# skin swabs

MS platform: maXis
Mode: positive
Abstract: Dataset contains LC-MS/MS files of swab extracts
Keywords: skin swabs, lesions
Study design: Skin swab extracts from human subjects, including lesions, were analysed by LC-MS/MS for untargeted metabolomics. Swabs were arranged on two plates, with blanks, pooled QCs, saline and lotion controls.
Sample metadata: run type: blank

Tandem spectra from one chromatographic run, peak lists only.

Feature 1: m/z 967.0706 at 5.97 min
963.081[146]|922.995[428]|922.158[186]|921.988[999]|917.027[219]
874.887[123]|790.994[151]|766.534[106]|738.881[106]|737.285[131]
694.635[108]|684.990[116]|654.995[108]|598.954[123]|597.104[186]
550.564[174]|496.597[113]|437.198[113]|433.945[264]|321.926[327]
228.115[189]|217.098[229]

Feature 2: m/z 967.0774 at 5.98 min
923.041[64]|922.997[151]|922.018[999]|859.312[158]|796.956[96]
775.997[79]|759.519[51]|756.516[78]|745.884[61]|691.815[86]
677.942[56]|676.012[65]|632.117[58]|621.120[68]|621.004[39]
615.834[58]|549.013[67]|472.804[81]|436.929[62]|377.088[51]
256.116[140]|220.863[114]

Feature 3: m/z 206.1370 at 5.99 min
206.137[999]|170.113[161]

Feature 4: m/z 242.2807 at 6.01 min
242.282[999]|197.116[194]|195.924[160]|183.152[282]|155.959[241]

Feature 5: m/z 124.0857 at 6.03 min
124.086[999]|92.521[224]|84.955[130]|83.627[52]

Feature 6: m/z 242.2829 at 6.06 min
242.280[999]|222.926[105]|207.207[119]|123.112[120]

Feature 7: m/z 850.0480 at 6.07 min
846.993[119]|813.041[97]|808.992[287]|807.995[999]|769.942[130]
680.001[102]|675.983[157]|624.989[144]|584.845[99]|549.242[117]
516.978[124]|477.995[113]|460.004[124]|452.927[197]|432.953[113]
380.709[124]|349.931[168]|347.912[166]|322.719[130]|297.943[177]
177.064[133]|121.954[199]

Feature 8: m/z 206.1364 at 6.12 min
206.134[999]|136.963[128]|127.101[145]|103.070[82]|96.049[108]

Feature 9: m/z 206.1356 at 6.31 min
206.135[999]|188.128[539]|76.053[210]

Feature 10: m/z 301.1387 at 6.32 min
301.136[999]|283.177[120]|261.893[144]|253.207[139]|233.157[210]
212.981[139]

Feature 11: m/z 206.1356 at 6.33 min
206.137[999]|188.127[67]|170.117[176]|166.094[45]

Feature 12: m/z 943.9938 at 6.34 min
943.988[999]|940.977[113]|923.912[74]|910.720[138]|906.996[247]
902.732[226]|774.561[134]|741.791[49]|734.060[127]|666.921[212]
647.781[240]|598.042[85]|514.784[173]|392.945[208]|371.967[166]
318.007[265]|301.144[155]|265.184[226]|171.075[240]

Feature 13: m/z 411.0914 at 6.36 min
411.095[999]|373.296[67]|365.966[54]|349.766[62]|313.207[90]
287.032[96]|228.118[105]|208.893[57]

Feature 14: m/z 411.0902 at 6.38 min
408.027[253]|391.302[312]|388.215[336]|351.152[336]|306.825[263]
303.058[263]|293.153[234]|228.116[999]|161.043[273]|83.975[88]

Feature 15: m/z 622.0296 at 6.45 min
622.024[999]|619.439[74]|562.707[116]|560.973[78]|540.005[126]
477.989[80]|475.087[89]|474.031[86]|457.991[100]|456.981[77]
393.969[110]|387.130[83]|371.972[66]|368.259[74]|331.942[61]
309.942[110]|268.918[68]|229.920[81]|208.922[63]|185.944[80]
159.896[67]|115.967[110]

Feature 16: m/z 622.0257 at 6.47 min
622.029[999]|585.223[49]|559.041[67]|542.987[41]|540.001[138]
477.991[40]|457.994[40]|431.899[51]|393.958[64]|359.012[39]
351.965[66]|309.945[45]|308.754[41]|291.010[69]|288.975[58]
287.938[61]|269.176[44]|268.926[104]|239.184[70]|229.910[72]
228.127[69]|175.029[48]

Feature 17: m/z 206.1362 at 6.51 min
206.135[999]|176.067[97]|170.103[109]|113.055[135]|80.945[120]

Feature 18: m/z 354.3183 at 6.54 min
354.321[999]|349.308[76]|337.270[84]|336.304[50]|332.378[92]
332.315[262]|331.301[911]|331.257[41]|313.296[438]|309.354[113]
295.172[57]|272.966[107]|269.854[45]|228.123[132]|151.963[50]
147.082[116]|142.977[102]|131.085[116]|119.052[61]

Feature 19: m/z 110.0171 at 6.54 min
110.019[693]|98.014[999]|89.002[895]|87.000[432]

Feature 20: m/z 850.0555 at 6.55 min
832.998[92]|817.935[132]|809.048[119]|807.998[999]|760.998[87]
741.719[157]|677.969[147]|675.978[224]|647.773[104]|642.888[92]
553.611[114]|507.026[149]|457.875[132]|448.931[179]|337.018[144]
319.929[246]|277.958[196]|277.941[169]|227.929[117]|222.137[181]
153.001[127]|140.905[176]

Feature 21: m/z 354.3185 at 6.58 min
354.315[999]|352.352[107]|349.313[77]|332.309[133]|331.333[130]
331.301[867]|328.190[81]|320.014[87]|315.169[93]|313.297[141]
312.952[79]|303.178[78]|300.027[95]|297.249[106]|267.767[73]
233.187[86]|228.122[141]|127.091[213]|119.047[87]|102.037[114]
99.062[78]

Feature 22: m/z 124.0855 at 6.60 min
124.085[999]|115.963[134]

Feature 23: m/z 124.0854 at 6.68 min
124.085[999]|115.962[50]|111.548[23]

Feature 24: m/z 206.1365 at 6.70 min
206.135[999]|188.130[146]|185.021[48]|170.115[113]|164.971[88]

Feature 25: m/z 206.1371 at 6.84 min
206.135[999]|188.958[104]|131.068[69]

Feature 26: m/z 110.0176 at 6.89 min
110.017[439]|100.015[539]|99.011[567]|98.001[510]|89.006[694]
86.999[864]|82.996[999]|78.000[631]

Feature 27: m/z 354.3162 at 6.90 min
354.319[716]|349.313[59]|332.304[323]|331.302[999]|330.866[97]
313.288[112]|311.282[85]|303.268[100]|238.963[71]|230.028[35]
228.119[99]|221.845[118]|217.191[128]|216.924[102]|177.126[149]
131.084[147]|127.094[195]|117.070[64]|113.080[119]|111.061[204]

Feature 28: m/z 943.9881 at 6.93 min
943.988[999]|905.141[150]|860.969[96]|760.332[44]|705.667[118]
699.801[175]|669.963[192]|634.664[123]|624.577[150]|606.064[106]
573.823[183]|557.166[109]|464.959[74]|340.800[109]|337.020[160]
324.730[121]|254.822[212]

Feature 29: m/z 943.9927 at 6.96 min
943.997[999]|939.842[181]|934.101[49]|912.679[165]|905.931[171]
905.872[231]|878.447[293]|820.021[165]|769.852[175]|738.426[122]
564.566[195]|520.932[139]|488.121[145]|470.898[165]|451.110[241]
348.796[218]|261.113[228]|228.120[214]

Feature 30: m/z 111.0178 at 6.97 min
100.012[473]|99.009[502]|90.869[162]|90.004[196]|87.001[999]
79.016[658]

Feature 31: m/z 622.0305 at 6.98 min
622.024[999]|619.437[79]|619.403[115]|619.342[58]|556.891[63]
556.213[69]|540.015[103]|487.751[71]|478.013[94]|475.972[86]
456.014[117]|417.216[76]|396.961[62]|331.944[147]|296.010[78]
274.924[115]|248.976[75]|227.922[63]|225.927[73]|210.914[116]
186.937[74]|167.947[58]

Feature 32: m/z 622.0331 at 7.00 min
622.031[999]|619.426[73]|604.662[90]|602.008[63]|586.874[85]
583.707[62]|568.937[76]|558.020[40]|544.988[89]|519.582[39]
488.214[98]|452.742[84]|435.998[104]|415.949[63]|413.970[59]
410.726[40]|353.960[34]|352.941[42]|309.957[68]|290.927[84]
289.915[48]|270.926[107]

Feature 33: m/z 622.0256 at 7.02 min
622.021[999]|607.556[79]|599.105[87]|580.006[101]|558.744[84]
521.005[117]|485.816[150]|437.853[117]|435.928[111]|393.975[81]
388.705[101]|384.257[103]|376.115[82]|346.884[103]|336.216[120]
322.020[93]|320.019[134]|304.017[79]|293.186[111]|292.239[106]
269.937[153]|229.925[150]

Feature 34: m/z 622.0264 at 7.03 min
622.029[999]|620.526[55]|619.422[57]|578.981[52]|577.150[93]
539.994[148]|453.988[97]|436.195[84]|393.968[85]|386.984[64]
354.954[64]|335.760[48]|334.956[65]|323.046[142]|308.940[55]
291.940[140]|287.941[48]|248.929[61]|245.928[97]|228.908[128]
191.953[59]|187.947[97]

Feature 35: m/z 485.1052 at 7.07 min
485.111[999]|483.273[43]|460.908[16]|446.046[42]|445.240[35]
427.274[26]|400.955[55]|333.871[38]|320.019[52]|312.809[49]
300.025[34]|288.006[35]|254.822[35]|226.111[62]|226.058[35]
223.080[8]|223.058[33]|147.065[54]|107.963[71]

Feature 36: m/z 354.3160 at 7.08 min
354.319[980]|352.348[170]|339.266[117]|336.304[164]|331.298[999]
313.292[245]|312.031[249]|311.265[113]|300.037[119]|295.277[143]
271.938[121]|199.985[126]|157.100[202]|147.085[311]|141.105[138]
140.964[170]|139.144[213]|131.090[156]|126.080[194]|117.072[115]
113.077[190]|111.110[189]

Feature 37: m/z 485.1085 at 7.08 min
485.116[999]|467.836[40]|440.848[31]|430.416[16]|425.326[22]
381.777[34]|374.104[39]|373.141[55]|354.881[64]|349.016[22]
332.748[38]|304.801[25]|303.940[28]|301.074[16]|298.078[55]
281.847[41]|252.763[28]|227.032[57]|178.012[50]|167.062[54]
152.018[50]|124.033[33]

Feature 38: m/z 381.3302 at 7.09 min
379.736[135]|358.813[651]|333.786[819]|303.186[718]|262.938[550]
127.143[999]

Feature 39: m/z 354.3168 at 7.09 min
354.320[761]|349.300[76]|338.336[170]|337.315[100]|332.302[154]
331.302[999]|313.293[169]|300.034[73]|262.052[77]|254.278[67]
233.193[78]|228.119[66]|184.892[82]|163.146[105]|156.134[63]
144.077[96]|121.095[104]|117.069[77]|113.134[89]|113.076[157]
99.059[77]|97.099[102]

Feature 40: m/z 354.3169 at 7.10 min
354.315[999]|338.375[54]|338.344[50]|332.310[146]|331.302[577]
331.072[46]|320.014[44]|313.291[197]|296.026[54]|270.929[44]
235.037[38]|206.790[52]|168.120[38]|159.118[45]|131.089[61]
125.132[47]|118.030[53]|113.076[44]|111.064[68]|109.089[59]
99.063[79]|75.024[57]

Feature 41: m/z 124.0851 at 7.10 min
124.086[999]|115.961[129]|115.938[44]

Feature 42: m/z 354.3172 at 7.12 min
354.314[999]|338.345[96]|336.298[60]|332.302[380]|331.300[532]
327.293[46]|315.223[50]|313.293[70]|311.289[36]|257.206[44]
239.230[57]|226.951[51]|153.108[36]|151.096[66]|148.085[104]
142.069[37]|140.148[50]|117.007[42]|113.075[153]|107.050[59]
97.048[45]|77.001[74]

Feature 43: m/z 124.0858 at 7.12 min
124.119[109]|124.082[999]|124.039[128]|123.086[30]

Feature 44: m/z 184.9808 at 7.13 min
178.989[231]|172.036[363]|163.957[70]|161.963[227]|160.922[50]
155.976[396]|153.954[99]|145.950[198]|143.956[999]|140.991[272]
126.969[210]|118.981[227]|117.976[244]|116.972[301]

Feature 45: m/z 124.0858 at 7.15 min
124.086[999]|123.087[158]

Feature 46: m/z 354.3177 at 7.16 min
354.317[999]|333.286[48]|332.298[154]|331.298[337]|314.322[62]
313.366[90]|313.287[121]|311.283[57]|300.025[48]|283.179[77]
275.232[80]|261.215[47]|248.207[80]|228.117[104]|226.104[66]
225.926[79]|177.088[53]|147.082[62]|113.077[176]|111.062[67]
101.040[58]|95.013[59]

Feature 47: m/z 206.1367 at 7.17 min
206.133[999]|188.123[215]|170.113[44]

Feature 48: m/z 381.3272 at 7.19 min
381.327[999]|379.218[177]|370.043[45]|366.369[108]|366.302[196]
364.324[118]|363.311[133]|342.836[185]|338.231[110]|322.997[118]
282.861[133]|280.237[143]|140.995[181]|133.082[186]|89.059[167]

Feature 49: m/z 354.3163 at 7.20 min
354.314[665]|333.296[73]|332.308[108]|332.261[146]|331.358[74]
331.302[999]|315.291[73]|314.288[204]|313.292[316]|309.131[80]
301.871[74]|295.278[80]|294.936[79]|179.100[75]|175.148[87]
147.078[107]|131.089[100]|118.027[78]|111.058[70]|107.095[99]
100.062[102]|77.006[70]

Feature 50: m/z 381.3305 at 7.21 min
381.327[999]|379.709[25]|379.267[120]|374.913[63]|358.962[122]
313.207[102]|191.178[161]|159.032[98]|129.067[102]|111.032[130]

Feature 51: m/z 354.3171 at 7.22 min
354.318[999]|350.309[64]|349.312[80]|332.302[90]|331.299[716]
326.295[65]|315.306[82]|314.302[68]|314.267[57]|313.279[139]
310.299[57]|303.278[55]|271.236[53]|269.857[76]|113.076[117]
111.060[88]|101.042[93]|100.059[68]|99.060[75]|97.104[61]
95.029[86]|77.005[90]

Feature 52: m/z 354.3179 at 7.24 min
354.315[999]|343.925[29]|332.297[207]|331.301[588]|314.317[25]
313.922[48]|313.282[69]|310.310[28]|296.275[48]|296.040[58]
177.126[34]|176.926[18]|147.083[33]|145.102[35]|140.094[72]
131.083[59]|113.075[41]|111.064[87]|101.030[64]|99.060[13]

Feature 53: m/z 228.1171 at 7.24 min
228.120[999]|186.982[222]|186.965[103]|162.962[120]|158.970[102]
147.086[98]|145.954[118]|141.123[42]

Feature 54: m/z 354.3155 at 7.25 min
354.315[999]|342.170[78]|332.295[125]|331.300[627]|315.298[89]
315.190[67]|313.294[260]|299.989[64]|296.289[66]|295.260[78]
279.124[62]|261.219[69]|228.119[73]|154.098[58]|147.082[86]
141.107[66]|127.089[99]|117.072[78]|113.074[64]|112.089[87]
107.963[84]|99.067[83]

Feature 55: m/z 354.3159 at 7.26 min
354.320[999]|349.308[111]|333.306[49]|332.307[227]|331.884[42]
331.303[896]|314.343[52]|314.289[54]|313.297[241]|296.278[51]
295.277[71]|288.810[39]|283.120[45]|231.213[56]|225.201[62]
216.180[90]|147.082[32]|133.103[52]|129.073[71]

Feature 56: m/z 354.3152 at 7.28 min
354.317[999]|352.352[76]|349.318[125]|341.053[59]|337.305[73]
336.300[64]|333.302[166]|332.318[75]|332.271[76]|331.301[517]
330.672[57]|314.295[64]|313.289[258]|312.276[73]|309.324[134]
308.897[57]|259.205[64]|182.134[93]|132.090[85]|107.049[90]
95.014[89]|80.942[59]

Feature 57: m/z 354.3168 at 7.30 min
354.317[999]|333.307[124]|331.365[136]|331.331[229]|331.300[696]
314.317[146]|313.289[235]|310.349[286]|231.217[154]|228.125[221]
217.197[140]|187.946[217]|168.123[158]|129.068[128]|117.072[177]
113.078[303]|111.059[130]|99.063[126]|99.047[203]|98.045[195]
90.971[173]|75.022[236]

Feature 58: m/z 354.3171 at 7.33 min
354.320[999]|350.315[88]|333.316[83]|332.307[471]|331.303[791]
331.260[74]|313.294[240]|298.053[70]|253.226[74]|223.979[101]
198.225[79]|168.064[92]|145.108[107]|131.087[120]|117.070[84]
113.077[179]|103.060[108]|101.040[106]|99.064[79]|95.015[172]
79.018[72]|77.011[80]

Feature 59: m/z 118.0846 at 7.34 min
118.084[999]|117.063[109]

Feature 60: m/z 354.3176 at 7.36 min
354.316[999]|333.299[55]|332.308[180]|331.304[875]|319.286[69]
314.288[53]|313.297[94]|311.799[62]|296.284[60]|272.881[48]
228.114[71]|177.126[57]|175.978[57]|154.163[68]|154.102[43]
139.143[57]|131.086[54]|130.079[74]|111.048[46]|101.077[90]
95.016[71]|89.039[158]

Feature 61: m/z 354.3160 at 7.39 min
354.319[999]|336.287[58]|332.329[57]|332.296[157]|331.301[416]
313.289[244]|308.895[47]|295.282[68]|252.260[86]|223.980[84]
209.178[52]|205.136[47]|145.107[61]|141.074[65]|131.088[92]
115.059[52]|113.074[126]|111.058[70]|101.040[52]|99.060[100]
95.083[46]|95.011[58]

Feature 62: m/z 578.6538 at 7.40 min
578.659[999]|560.321[86]|553.227[33]|545.350[56]|544.363[36]
519.038[58]|488.975[23]|374.824[37]|299.337[80]|298.347[94]
225.879[39]

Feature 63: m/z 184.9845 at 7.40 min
182.019[291]|179.978[200]|163.959[265]|163.114[222]|161.966[999]
143.953[287]|127.969[247]|117.975[51]
